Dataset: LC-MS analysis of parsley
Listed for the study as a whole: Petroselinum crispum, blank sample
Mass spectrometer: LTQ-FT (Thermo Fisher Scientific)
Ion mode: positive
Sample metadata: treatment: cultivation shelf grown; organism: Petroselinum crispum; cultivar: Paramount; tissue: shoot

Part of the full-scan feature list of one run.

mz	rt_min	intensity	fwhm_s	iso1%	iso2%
360.1326	30.15	2.2e4	16	7	-
450.1610	30.24	5.2e4	19	11	-
506.1876	30.24	2.9e4	16	13	-
324.2075	30.24	1.6e4	297	-	-
515.1171	30.33	2.4e4	13	15	16
368.2285	30.37	1.8e4	16	11	-
366.2127	30.46	2.7e4	24	10	-
506.1882	30.55	1.8e4	13	17	-
483.1510	30.59	1.6e4	18	17	-
413.2023	30.63	1.1e5	26	11	-
465.1402	30.63	8.6e4	15	17	-
451.1222	30.63	7.1e4	18	9	3
751.2526	30.63	6.8e4	12	21	4
321.0822	30.63	6.3e4	34	9	-
458.2245	30.63	3.0e4	15	14	-
693.3196	30.63	2.7e4	13	19	-
646.2060	30.63	1.9e4	12	41	-
513.0918	30.63	1.5e4	20	12	-
339.0926	30.67	1.3e5	34	6	-
677.1791	30.67	4.4e4	12	14	-
297.1549	30.67	1.9e4	12	-	-
889.3222	30.67	1.7e4	10	27	-
413.1663	30.72	1.9e4	17	13	-
350.0665	30.80	4.3e4	14	5	-
631.2589	30.80	3.8e4	12	20	-
763.2325	30.84	1.2e5	17	20	4
610.3291	30.84	6.3e4	14	16	2
319.1368	30.84	5.6e4	17	8	-
297.1548	30.84	3.1e4	14	9	-
593.3031	30.84	1.5e4	12	18	-
726.3409	30.88	4.3e4	19	20	-
547.2612	30.88	1.8e4	19	18	-
842.3513	30.95	1.3e5	12	28	5
878.2370	30.95	9.2e4	12	63	9
512.0832	30.95	4.5e4	17	6	-
646.2055	30.95	2.2e4	12	18	-
440.1261	30.95	2.0e4	10	-	-
863.2820	30.95	1.7e4	12	-	-
430.1832	30.95	1.5e4	34	-	-
528.1723	31.00	1.5e4	17	20	-
465.1399	31.03	8.3e4	15	17	6
504.2086	31.08	4.6e4	12	15	-
451.1794	31.08	3.0e4	15	13	-
483.1507	31.08	2.7e4	12	15	-
456.1443	31.12	2.2e4	15	-	-
488.1984	31.16	2.8e4	27	11	-
502.1772	31.21	8.7e4	13	15	2
425.0930	31.21	5.1e4	13	9	-
480.1720	31.25	1.9e4	13	13	-
324.2079	31.34	1.6e4	503	-	-
326.1450	31.39	4.9e4	35	9	-
623.1828	31.39	4.4e4	14	-	-
413.2024	31.39	2.6e4	16	-	-
410.1663	31.43	4.5e4	16	9	-
629.1724	31.52	6.0e4	26	22	-
624.1967	31.52	2.8e4	19	17	-
392.1494	31.57	3.6e4	34	8	2
540.2123	31.57	1.9e4	19	12	-
375.1293	31.61	1.5e4	32	12	-
477.1248	31.70	7.2e4	13	13	-
474.1741	31.70	4.0e4	16	12	-
611.1619	31.75	2.5e4	26	-	-
407.0956	31.79	7.3e4	30	10	4
386.1663	31.79	3.8e4	16	10	-
414.1976	31.79	3.3e4	13	12	-
384.1872	31.79	2.6e4	16	9	-
391.1219	31.79	1.7e4	16	13	-
206.0451	31.79	1.6e4	15	6	-
457.2290	31.79	1.5e4	21	-	-
365.2006	31.87	3.9e4	13	-	-
386.1301	31.87	1.6e4	10	-	-
468.2088	31.92	3.5e4	36	14	-
471.2446	31.92	3.4e4	31	11	-
489.1381	31.92	1.7e4	30	15	-
370.1716	31.96	1.8e4	33	-	-
347.1706	32.04	9.3e4	18	11	-
710.3611	32.04	8.2e4	15	25	4
447.0957	32.04	6.9e4	23	9	-
746.2467	32.04	6.3e4	15	53	6
369.1528	32.04	5.7e4	18	9	-
509.2243	32.04	1.9e4	15	17	-
400.0826	32.04	1.7e4	20	30	-
717.2932	32.04	1.7e4	15	24	13
525.2192	32.17	4.5e4	25	16	-
520.1671	32.25	4.9e4	13	15	-
611.1619	32.25	3.9e4	18	18	-
378.1402	32.30	3.6e4	28	9	-
298.0972	32.34	2.3e4	13	-	-
354.1188	32.43	4.5e4	16	9	-
430.2288	32.43	4.2e4	16	12	-
486.1616	32.43	2.0e4	16	18	-
471.2076	32.47	1.2e5	26	16	1
527.2346	32.47	2.6e4	29	16	-
481.1928	32.51	2.2e4	27	-	-
378.1764	32.51	1.8e4	15	12	-
406.2078	32.56	1.8e4	23	-	-
442.1924	32.60	9.2e4	28	11	-
361.1500	32.60	1.6e4	17	11	-
525.2192	32.68	1.8e4	20	20	-
386.2029	32.72	3.8e4	17	8	-
694.3155	32.72	2.7e4	12	22	-
307.1692	32.72	2.0e4	19	12	-
404.0649	32.76	2.9e4	33	8	-
354.1765	32.80	1.2e5	33	9	-
291.1079	32.80	1.0e5	35	-	-
670.1424	32.80	9.3e4	28	45	4
639.2124	32.80	8.6e4	28	15	2
978.2547	32.80	7.8e4	14	82	16
503.1884	32.80	7.8e4	19	12	-
490.1345	32.80	6.3e4	14	8	-
644.1900	32.80	5.5e4	12	43	-
331.1006	32.80	5.1e4	30	10	-
461.0938	32.80	4.6e4	28	15	-
231.0503	32.80	4.5e4	14	-	-
949.3015	32.80	3.9e4	14	28	7
641.1892	32.80	3.5e4	33	15	9
403.0571	32.80	3.2e4	38	-	-
538.1420	32.80	2.2e4	28	38	10
798.2468	32.80	1.8e4	9	54	-
661.1952	32.80	1.7e4	30	-	-
490.6363	32.80	1.7e4	28	30	-
647.2771	32.88	1.0e5	19	18	3
664.3044	32.92	4.9e4	19	17	-
485.2242	32.92	4.0e4	19	15	-
372.1297	32.92	2.2e4	21	12	-
647.2416	33.03	2.4e4	14	21	-
249.0610	33.07	5.6e4	30	-	-
231.0504	33.07	4.7e4	12	-	-
452.1965	33.07	3.2e4	14	11	-
290.0877	33.07	1.9e4	35	-	-
758.3104	33.15	5.0e4	23	22	-
609.2410	33.15	1.9e4	23	17	-
471.1274	33.19	7.4e4	16	11	3
325.1864	33.19	3.8e4	16	8	-
464.1775	33.23	1.8e4	24	16	-
447.1509	33.23	1.7e4	19	13	-
513.2091	33.27	4.3e4	15	14	-
429.1401	33.27	2.1e4	24	16	-
576.2148	33.27	2.0e4	12	14	-
460.2401	33.27	1.8e4	17	12	-
637.2617	33.31	8.4e4	12	24	3
318.1553	33.31	3.7e4	12	12	-
488.2714	33.31	3.3e4	15	14	-
481.1694	33.31	3.1e4	17	14	4
377.0852	33.35	4.3e4	15	9	-
356.1558	33.35	4.0e4	17	8	-
205.0974	33.35	3.4e4	10	-	-
505.2192	33.35	3.1e4	10	15	-
339.1292	33.35	3.0e4	17	10	-
384.1873	33.35	2.3e4	17	9	-
489.1380	33.48	1.1e5	27	16	3
473.1644	33.48	3.2e4	27	11	-
637.2264	33.48	2.8e4	25	19	-
567.2567	33.52	3.8e4	12	17	-
623.2104	33.52	2.6e4	15	21	-
555.2928	33.56	5.9e4	12	18	-
398.2033	33.56	1.9e4	17	10	-
529.2416	33.56	1.8e4	15	25	-
585.2670	33.60	9.7e4	12	20	2
543.2200	33.60	8.8e4	30	17	2
593.1998	33.60	7.4e4	15	16	-
541.2411	33.60	2.4e4	15	19	-
188.0710	33.60	1.6e4	17	-	-
483.2449	33.64	7.1e4	17	16	-
733.3419	33.64	3.6e4	15	21	-
647.3044	33.64	2.3e4	15	23	17
553.2778	33.64	2.3e4	17	22	-
205.0974	33.68	1.2e5	19	7	-
663.2425	33.68	2.2e4	10	23	-
689.2796	33.68	1.8e4	12	28	-
617.2577	33.68	1.7e4	14	-	-
415.1608	33.72	1.1e5	27	13	-
451.1822	33.72	5.4e4	27	12	-
397.1505	33.72	2.1e4	27	15	-
529.2506	33.76	1.2e5	19	17	-
573.2674	33.76	1.1e5	17	19	2
496.2407	33.76	4.6e4	19	12	-
337.1502	33.84	5.9e4	17	8	-
910.3240	33.84	4.0e4	12	30	8
546.0689	33.84	1.5e4	14	28	-
387.2067	33.88	5.8e4	9	-	-
492.2097	33.88	2.8e4	26	14	-
577.1580	33.88	1.5e4	24	20	-
502.2152	33.92	4.3e4	14	9	-
538.1791	33.95	3.2e4	14	12	-
389.1095	33.95	2.0e4	9	11	-
415.2382	33.95	1.6e4	12	-	-
619.2094	34.07	2.9e4	21	50	-
435.1241	34.07	1.5e4	26	28	-
485.1074	34.11	9.1e4	28	12	3
454.2299	34.11	8.7e4	21	12	-
339.0932	34.11	8.0e4	28	8	-
832.3492	34.11	7.6e4	16	26	6
893.2977	34.11	6.8e4	14	26	6
321.0827	34.11	4.3e4	26	6	-
683.2792	34.11	3.9e4	16	18	-
582.5398	34.11	2.4e4	12	55	-
868.2350	34.11	2.4e4	23	50	14
803.2945	34.11	2.3e4	16	51	-
265.0925	34.15	7.4e4	16	-	-
